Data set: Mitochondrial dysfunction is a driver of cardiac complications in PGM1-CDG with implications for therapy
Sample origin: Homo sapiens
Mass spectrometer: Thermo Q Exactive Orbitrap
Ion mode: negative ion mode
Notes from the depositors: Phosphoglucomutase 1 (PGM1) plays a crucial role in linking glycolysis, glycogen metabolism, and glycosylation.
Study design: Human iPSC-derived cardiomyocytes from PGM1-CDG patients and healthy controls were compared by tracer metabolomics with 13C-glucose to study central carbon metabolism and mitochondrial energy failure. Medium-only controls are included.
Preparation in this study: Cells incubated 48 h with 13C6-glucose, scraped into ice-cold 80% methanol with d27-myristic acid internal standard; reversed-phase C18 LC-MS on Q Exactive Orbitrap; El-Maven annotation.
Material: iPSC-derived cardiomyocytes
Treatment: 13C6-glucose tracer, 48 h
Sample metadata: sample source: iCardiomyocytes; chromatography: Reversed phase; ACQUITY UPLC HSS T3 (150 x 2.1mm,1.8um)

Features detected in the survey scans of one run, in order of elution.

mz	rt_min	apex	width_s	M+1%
291.130	1.68	1.8e6	6	14
217.058	1.68	1.6e6	6	-
277.115	1.68	1.1e6	6	12
310.114	1.68	1.1e6	7	12
254.088	1.68	1.0e6	8	12
146.059	1.68	1.0e6	8	-
284.098	1.68	9.7e5	8	-
316.126	1.68	7.6e5	6	-
405.174	1.68	6.0e5	5	-
402.164	1.68	5.9e5	5	-
327.140	1.68	4.8e5	8	-
91.051	1.69	1.1e7	7	-
316.134	1.69	4.2e6	6	6
118.051	1.70	1.3e7	9	-
130.944	1.70	1.0e7	3	2
285.001	1.70	7.3e5	6	-
116.072	1.71	6.6e6	2	-
221.053	1.71	1.9e6	12	-
114.934	1.71	9.5e5	12	-
379.145	1.71	6.4e5	7	-
248.072	1.71	4.4e5	12	-
119.035	1.72	4.4e6	51	-
158.939	1.72	2.1e6	46	-
116.072	1.73	1.1e7	2	6
132.923	1.73	4.1e6	5	-
116.921	1.73	3.9e6	6	7
302.155	1.73	1.3e6	9	-
128.950	1.73	7.4e5	6	-
130.944	1.74	1.4e7	5	1
100.934	1.74	7.0e6	6	-
99.926	1.74	2.3e6	7	-
113.926	1.74	1.6e6	6	-
131.944	1.74	1.6e6	6	8
101.934	1.74	8.0e5	6	-
174.934	1.74	6.1e5	14	-
133.924	1.74	4.6e5	6	-
317.027	1.74	4.4e5	6	-
116.072	1.75	1.1e7	6	6
158.119	1.75	2.9e6	14	10
122.025	1.75	2.1e6	141	-
94.030	1.75	1.5e6	229	-
99.009	1.75	5.3e5	49	-
174.114	1.75	4.6e5	14	-
116.072	1.77	1.1e7	4	-
334.126	1.77	6.1e5	7	-
151.026	1.77	5.4e5	5	-
198.075	1.78	4.8e5	14	-
181.072	1.80	4.6e5	5	-
121.030	1.81	2.9e6	221	-
160.936	1.81	7.1e5	12	-
140.012	1.86	4.1e6	6	-
142.020	1.86	5.8e5	11	-
141.017	1.89	1.4e7	5	-
293.031	1.89	5.5e5	11	11
156.991	1.90	1.4e6	37	4
141.017	1.91	1.3e7	3	-
291.988	1.95	1.3e6	61	-
263.993	1.95	4.4e5	42	-
235.979	1.96	7.0e5	2	-
411.935	1.97	6.4e5	55	8
412.933	2.00	4.5e5	58	-
140.012	2.01	7.3e6	5	-
316.971	2.03	4.6e5	41	-
140.012	2.05	8.1e6	4	-
232.975	2.05	1.2e6	62	7
168.067	2.05	5.8e5	36	-
255.952	2.05	4.9e5	29	-
116.929	2.10	6.3e6	6	-
370.922	2.14	4.9e5	67	-
140.012	2.15	7.3e6	11	-
116.929	2.16	6.9e6	5	-
119.035	2.18	4.2e6	7	-
130.087	2.23	4.7e6	3	-
141.017	2.24	1.2e7	2	-
236.971	2.24	1.0e7	113	-
116.929	2.24	8.1e6	5	-
148.044	2.24	3.7e6	36	-
249.978	2.24	2.9e6	56	5
207.967	2.24	8.9e5	52	-
181.070	2.24	4.8e5	59	-
119.035	2.28	4.3e6	10	-
235.979	2.31	7.2e5	2	-
130.087	2.32	1.0e7	5	-
140.012	2.33	6.2e6	9	-
130.087	2.37	1.1e7	4	-
235.979	2.38	5.6e5	2	-
141.017	2.40	9.9e6	4	-
140.012	2.40	5.5e6	4	-
119.035	2.40	4.3e6	7	-
130.087	2.43	1.6e7	7	-
235.978	2.47	9.4e5	3	4
140.012	2.53	4.8e6	5	-
141.017	2.55	8.8e6	2	-
141.017	2.59	9.7e6	6	-
116.929	2.60	6.7e6	8	-
119.035	2.60	4.1e6	11	-
306.049	2.61	8.7e5	40	-
307.046	2.62	1.8e6	41	-
141.017	2.66	9.2e6	2	-
140.012	2.66	4.8e6	4	-
116.929	2.71	6.9e6	7	-
115.921	2.71	3.2e6	17	-
212.090	2.71	1.2e6	42	10
119.035	2.73	3.4e6	4	-
116.929	2.79	6.6e6	7	-
119.035	2.79	3.3e6	4	-
141.017	2.80	8.7e6	2	-
180.067	2.86	4.7e6	69	-
140.012	2.92	3.7e6	4	-
140.012	2.99	5.8e6	5	-
119.035	3.00	4.0e6	14	-
115.921	3.01	3.4e6	10	-
130.087	3.05	1.5e7	5	-
141.017	3.09	9.5e6	8	-
119.035	3.11	4.3e6	8	-
115.921	3.17	3.2e6	6	-
140.012	3.19	5.4e6	6	-
235.978	3.20	5.9e5	5	-
141.017	3.29	1.0e7	16	-
119.035	3.29	4.7e6	8	-
119.035	3.37	4.4e6	11	-
116.929	3.43	1.0e7	20	-
140.012	3.43	7.9e6	10	-
115.921	3.43	3.3e6	25	-
141.017	3.48	1.1e7	10	-
116.929	3.52	9.9e6	5	-
116.929	3.54	9.9e6	3	-
140.012	3.54	9.7e6	2	-
119.035	3.54	4.2e6	5	-
140.012	3.57	9.6e6	3	-
222.015	3.59	7.0e5	43	-
119.035	3.60	3.6e6	2	-
140.012	3.61	1.1e7	15	-
141.017	3.61	1.0e7	15	-
78.959	3.61	7.4e5	48	-
116.929	3.66	1.1e7	10	-
119.035	3.67	3.6e6	10	-
168.043	3.77	9.9e5	86	-
242.080	3.88	2.3e6	86	8
116.929	3.90	9.8e6	7	-
115.921	3.90	2.9e6	9	-
141.017	3.97	9.4e6	3	-
115.921	4.00	2.6e6	3	-
142.020	4.01	4.7e5	72	-
119.035	4.02	3.5e6	4	-
116.929	4.04	9.2e6	2	-
119.035	4.12	4.2e6	5	-
116.929	4.17	1.0e7	14	-
115.921	4.17	3.2e6	10	-
142.020	4.17	4.9e5	11	-
236.971	4.24	5.2e6	48	-
115.921	4.24	3.2e6	11	-
156.013	4.24	2.3e6	61	-
141.017	4.34	1.1e7	5	-
116.929	4.36	7.9e6	4	-
119.035	4.36	4.0e6	7	-
119.035	4.44	3.7e6	4	-
114.056	4.44	2.0e6	74	-
115.921	4.45	2.9e6	8	-
119.035	4.55	4.0e6	7	-
115.921	4.57	2.8e6	7	-
141.017	4.60	1.1e7	11	-
114.056	4.60	1.9e6	4	-
127.001	4.60	1.4e6	60	-
141.017	4.64	1.1e7	2	-
119.035	4.64	3.7e6	4	-
141.017	4.67	1.2e7	6	-
122.025	4.67	1.6e6	51	-
94.030	4.69	1.5e6	22	-
236.971	4.71	4.4e6	6	-
114.056	4.72	2.0e6	7	-
127.001	4.72	1.8e6	7	-
141.017	4.74	1.1e7	2	-
119.035	4.78	4.0e6	9	-
116.929	4.81	9.0e6	2	-
141.017	4.86	1.1e7	4	-
155.002	4.93	2.9e6	199	-
119.035	4.94	4.6e6	7	-
148.053	4.95	1.8e6	7	-
146.046	4.96	2.6e6	7	-
141.017	4.99	1.1e7	4	-
116.929	4.99	9.1e6	4	-
148.053	4.99	2.1e6	2	-
115.921	5.01	3.0e6	17	-
119.035	5.03	4.2e6	12	-
141.017	5.06	1.2e7	3	-
117.929	5.07	1.2e6	32	-
116.929	5.10	1.1e7	5	-
146.046	5.10	4.4e6	9	-
147.049	5.15	1.0e6	14	-
141.017	5.16	1.1e7	2	-
115.921	5.20	2.6e6	3	-
119.035	5.23	4.0e6	2	-
212.075	5.24	1.5e7	295	-
141.017	5.24	1.3e7	9	-
146.046	5.24	5.7e6	14	-
155.002	5.24	2.9e6	18	-
156.013	5.26	2.2e6	99	-
141.017	5.31	1.3e7	2	-
119.035	5.31	3.8e6	7	-
115.921	5.31	3.1e6	15	-
114.056	5.31	2.4e6	233	-
141.017	5.38	1.2e7	7	-
156.103	5.38	3.6e6	268	-
119.035	5.44	4.5e6	6	-
141.017	5.47	1.3e7	4	-
146.046	5.47	6.4e6	9	-
217.003	5.47	1.8e6	281	-
141.017	5.58	1.2e7	3	-
146.046	5.61	6.3e6	7	-
174.955	5.62	7.5e5	78	-
164.072	5.64	2.3e6	48	-
116.929	5.65	1.1e7	5	-
119.035	5.66	4.3e6	8	-
220.960	5.66	1.4e6	110	-
177.968	5.66	1.3e6	81	-
317.976	5.76	2.6e6	72	-
208.950	5.76	2.4e6	83	-
221.958	5.76	2.2e6	148	-
303.961	5.76	9.3e5	73	9
141.017	5.79	1.2e7	2	-
115.921	5.79	2.6e6	9	-
119.035	5.81	4.5e6	8	-
164.072	5.85	9.7e6	5	-
158.119	5.87	3.1e6	13	10
165.075	5.88	1.2e6	7	-
341.031	5.88	1.0e6	7	14
246.075	5.88	7.4e5	7	-
340.033	5.88	5.1e5	7	15
141.017	5.93	1.2e7	12	-
146.046	5.94	1.1e7	4	-
148.053	5.94	7.9e6	24	-
119.035	5.96	4.8e6	7	-
141.017	6.01	1.3e7	5	-
146.046	6.01	1.2e7	5	-
148.053	6.01	8.4e6	6	-
302.963	6.02	6.8e5	72	-
119.035	6.06	4.5e6	4	-
147.049	6.08	3.0e6	30	-
116.929	6.10	1.3e7	4	-
119.035	6.11	5.8e6	10	-
160.062	6.11	3.5e6	8	6
146.046	6.14	1.2e7	8	-
148.053	6.14	8.9e6	6	-
99.009	6.15	4.6e5	193	-
316.978	6.17	2.0e6	70	-
271.940	6.18	1.9e6	66	-
148.053	6.23	1.1e7	5	-
300.127	6.23	8.4e5	66	12
318.973	6.23	8.3e5	67	-
222.956	6.23	5.3e5	82	-
151.063	6.24	1.8e6	29	-
94.981	6.26	5.2e5	191	-
148.053	6.27	1.5e7	5	-
141.017	6.27	1.3e7	5	-
127.001	6.27	2.1e6	101	-
223.020	6.27	6.0e5	127	-
116.929	6.29	1.6e7	16	-
115.921	6.29	2.9e6	25	-
151.063	6.30	2.3e6	4	-
213.908	6.30	7.7e5	57	-
141.017	6.31	1.2e7	4	-
149.056	6.32	8.7e6	17	-
119.035	6.32	4.8e6	5	-
150.059	6.34	7.4e6	9	-
141.017	6.37	1.3e7	15	-
150.059	6.38	1.3e7	2	-
147.049	6.38	1.1e7	6	-
265.994	6.38	5.0e5	40	-
151.063	6.39	6.9e6	5	-
128.035	6.39	4.4e6	7	-
130.042	6.39	2.7e6	5	-
264.991	6.39	1.1e6	39	-
264.996	6.39	4.5e5	30	-
263.993	6.40	8.8e5	36	-
115.921	6.42	3.5e6	9	-
128.035	6.44	6.5e6	3	-
119.035	6.44	5.3e6	9	-
247.978	6.45	1.3e6	5	-
354.029	6.45	5.4e5	18	-
249.984	6.46	5.1e5	9	-
151.063	6.47	1.2e7	5	2
103.059	6.47	3.3e6	19	-
132.049	6.47	1.8e6	6	-
295.105	6.47	4.9e5	12	-
130.042	6.48	5.6e6	13	-
102.056	6.48	5.4e6	19	-
131.045	6.48	2.5e6	8	-
245.971	6.48	1.9e6	12	23
104.063	6.48	1.6e6	19	-
317.087	6.48	1.4e6	17	-
183.971	6.48	9.1e5	12	-
128.035	6.49	9.2e6	3	-
133.052	6.49	8.9e5	15	-
105.066	6.49	7.9e5	19	-
185.977	6.49	6.0e5	12	-
148.049	6.49	5.3e5	6	-
201.981	6.49	4.6e5	12	-
320.097	6.50	7.1e5	17	-
353.025	6.51	5.6e5	16	-
316.083	6.51	4.4e5	17	-
128.035	6.52	7.7e6	3	-
129.039	6.52	1.9e6	15	-
248.981	6.52	6.0e5	12	-
318.090	6.53	8.7e5	17	-
321.100	6.53	4.5e5	17	-
100.032	6.53	4.4e5	19	-
315.080	6.54	9.3e5	18	-
194.906	6.54	8.1e5	33	-
352.022	6.54	6.7e5	17	-
146.049	6.54	6.6e5	8	-
350.015	6.54	5.0e5	19	-
319.094	6.55	1.0e6	17	-
103.031	6.55	6.5e5	20	-
191.020	6.56	4.8e5	16	-
98.025	6.57	8.7e5	28	-
116.929	6.60	1.3e7	6	-
261.986	6.62	1.3e6	33	-
230.055	6.64	7.2e5	34	-
119.035	6.65	5.8e6	7	-
117.019	6.65	8.1e5	41	-
176.093	6.65	4.9e5	339	-
141.017	6.66	1.2e7	10	-
134.037	6.66	3.1e6	9	-
263.982	6.66	5.3e5	33	25
116.929	6.68	1.5e7	4	-
147.049	6.68	1.1e7	5	-
168.028	6.68	1.3e6	33	-
228.049	6.68	1.1e6	32	-
170.035	6.68	9.4e5	34	-
262.984	6.69	1.5e6	38	-
132.030	6.70	7.7e6	8	-
119.035	6.71	4.8e6	4	-
132.030	6.75	1.3e7	3	-
135.040	6.76	4.5e6	6	-
141.017	6.81	1.4e7	8	-
119.035	6.84	4.9e6	7	-
134.037	6.85	1.2e7	8	-
148.053	6.85	8.1e6	2	-
135.040	6.85	7.7e6	5	-
155.002	6.85	4.8e6	16	-
133.034	6.86	6.8e6	8	-
146.046	6.89	9.5e6	12	-
134.037	6.90	1.3e7	4	-
134.037	6.95	1.5e7	8	-
133.034	6.95	8.4e6	4	1
136.044	6.95	3.6e6	24	2
135.040	6.96	1.0e7	18	-
88.040	6.96	9.3e5	24	-
90.047	6.96	6.2e5	21	-
89.044	6.96	5.0e5	20	-
251.979	6.98	4.4e5	26	-
119.035	7.01	6.0e6	8	-
249.978	7.03	8.3e5	34	-
215.037	7.03	4.5e5	25	-
134.037	7.04	1.4e7	10	-
133.034	7.04	7.9e6	10	-
214.033	7.04	1.3e6	29	-
216.040	7.04	7.7e5	26	-
217.043	7.04	4.6e5	24	-
115.921	7.05	4.0e6	36	-
248.969	7.05	1.4e6	25	-
247.971	7.05	1.1e6	24	-
250.975	7.05	7.7e5	24	-
236.015	7.05	5.7e5	27	28
221.945	7.05	4.6e5	22	-
280.176	7.16	7.8e5	169	-
222.956	7.16	5.5e5	79	-
174.955	7.25	7.7e5	92	-
132.067	7.26	5.2e5	172	-
98.061	7.29	5.1e5	158	-
177.968	7.30	1.4e6	86	-
221.958	7.31	2.2e6	90	-
220.960	7.34	1.4e6	87	-
302.963	7.43	1.0e6	79	-
140.986	7.44	6.9e5	84	-
115.921	7.50	5.4e6	26	-
85.030	7.50	5.7e5	235	-
303.961	7.53	1.6e6	68	8
184.896	7.55	6.4e5	70	-
202.987	7.56	4.8e5	70	-
115.921	7.58	5.4e6	5	-
353.943	7.58	6.4e5	67	-
117.929	7.61	3.1e6	61	-
115.921	7.63	5.8e6	4	-
127.001	7.63	4.5e6	74	-
72.993	7.63	4.9e5	106	-
271.940	7.65	4.3e6	73	-
155.002	7.66	9.2e6	43	-
115.921	7.69	6.3e6	4	4
140.108	7.69	2.3e6	192	-
322.186	7.69	2.2e6	180	-
270.942	7.69	8.4e5	78	-
171.028	7.70	5.1e5	58	-
119.035	7.79	5.9e6	42	-
115.921	7.81	6.7e6	6	-
316.978	7.81	5.1e6	72	-
295.911	7.81	6.7e5	61	-
240.968	7.81	4.8e5	101	-
186.885	7.81	4.8e5	71	-
